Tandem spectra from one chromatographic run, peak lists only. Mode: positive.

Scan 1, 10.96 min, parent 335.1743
(334.853 : 1); (334.885 : 1); (335.110 : 2); (335.176 : 100); (335.271 : 2)

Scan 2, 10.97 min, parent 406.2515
(177.111 : 11); (236.955 : 8); (236.968 : 4); (240.950 : 5); (353.727 : 2)
(373.836 : 4); (388.893 : 7); (394.147 : 1); (406.251 : 100)

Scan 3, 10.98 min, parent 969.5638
(825.188 : 4); (914.155 : 5); (950.775 : 5); (951.938 : 5); (953.561 : 5)
(953.650 : 6); (965.495 : 6); (966.669 : 5); (966.819 : 8); (966.914 : 6)
(967.094 : 7); (967.239 : 4); (967.389 : 13); (967.491 : 8); (967.723 : 4)
(967.936 : 8); (968.011 : 8); (969.558 : 100)

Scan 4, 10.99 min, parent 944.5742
(806.942 : 7); (850.523 : 6); (853.604 : 4); (907.630 : 7); (914.574 : 6)
(926.518 : 7); (934.519 : 7); (938.226 : 7); (941.036 : 7); (941.385 : 7)
(941.611 : 11); (941.980 : 17); (942.219 : 7); (942.794 : 19); (942.932 : 7)
(943.036 : 9); (944.579 : 100)

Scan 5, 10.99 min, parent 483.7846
(87.042 : 1); (89.061 : 4); (90.064 : 1); (133.086 : 3); (188.102 : 2)
(232.131 : 2); (254.142 : 2); (255.138 : 2); (276.154 : 1); (287.151 : 1)
(298.185 : 1); (312.172 : 2); (437.236 : 1); (483.784 : 100)

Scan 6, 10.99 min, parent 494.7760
(494.275 : 100); (494.426 : 1); (494.559 : 1); (494.776 : 64); (494.922 : 1)
(495.067 : 1); (495.121 : 1)

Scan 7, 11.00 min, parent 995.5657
(766.625 : 3); (794.267 : 3); (809.818 : 2); (912.916 : 3); (928.520 : 5)
(972.168 : 3); (977.422 : 3); (981.158 : 3); (987.519 : 2); (990.965 : 4)
(991.911 : 2); (992.709 : 2); (992.872 : 3); (993.271 : 5); (993.735 : 3)
(993.833 : 5); (993.939 : 2); (995.564 : 100)

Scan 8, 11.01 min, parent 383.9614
(98.094 : 3); (219.136 : 3); (228.157 : 3); (276.721 : 1); (295.692 : 1)
(383.961 : 100)

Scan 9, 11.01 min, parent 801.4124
(694.119 : 4); (751.272 : 4); (761.416 : 4); (774.118 : 4); (795.135 : 4)
(797.250 : 4); (797.327 : 4); (797.448 : 5); (798.161 : 4); (798.779 : 4)
(799.129 : 8); (799.232 : 9); (799.347 : 6); (799.563 : 4); (799.694 : 5)
(799.753 : 6); (799.880 : 9); (801.413 : 100)

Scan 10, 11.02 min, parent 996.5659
(863.468 : 3); (936.830 : 3); (940.777 : 3); (949.542 : 3); (963.363 : 3)
(978.285 : 3); (986.951 : 3); (992.812 : 3); (993.777 : 3); (993.870 : 3)
(994.179 : 3); (994.270 : 6); (994.451 : 3); (994.724 : 4); (994.770 : 4)
(994.849 : 4); (995.046 : 7); (996.567 : 100)

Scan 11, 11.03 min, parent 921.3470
(889.808 : 25); (900.192 : 26); (908.540 : 26); (912.588 : 25); (914.731 : 26)
(914.982 : 26); (916.065 : 26); (918.042 : 61); (918.130 : 52); (918.609 : 27)
(918.950 : 39); (919.019 : 35); (919.163 : 42); (919.281 : 28); (919.512 : 50)
(919.606 : 48); (919.775 : 100); (919.833 : 88)

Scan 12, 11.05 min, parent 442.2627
(177.124 : 3); (221.137 : 5); (243.155 : 3); (265.167 : 6); (287.179 : 3)
(428.265 : 100); (428.767 : 34); (429.266 : 3); (442.262 : 86)

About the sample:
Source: Mus musculus
Instrument: 6545 Q-TOF LC/MS
Preparation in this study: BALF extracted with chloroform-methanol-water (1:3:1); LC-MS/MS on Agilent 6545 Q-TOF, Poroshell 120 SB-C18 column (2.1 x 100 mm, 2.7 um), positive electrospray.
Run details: health: ARDS (acute respiratory distress syndrome); material: bronchoalveolar lavage fluid; treatment: IL-10 engineered extracellular vesicles; extract: chloroform-methanol-water (1:3:1); latitude and longitude as deposited: 40.00 N, 83.02 W
Project: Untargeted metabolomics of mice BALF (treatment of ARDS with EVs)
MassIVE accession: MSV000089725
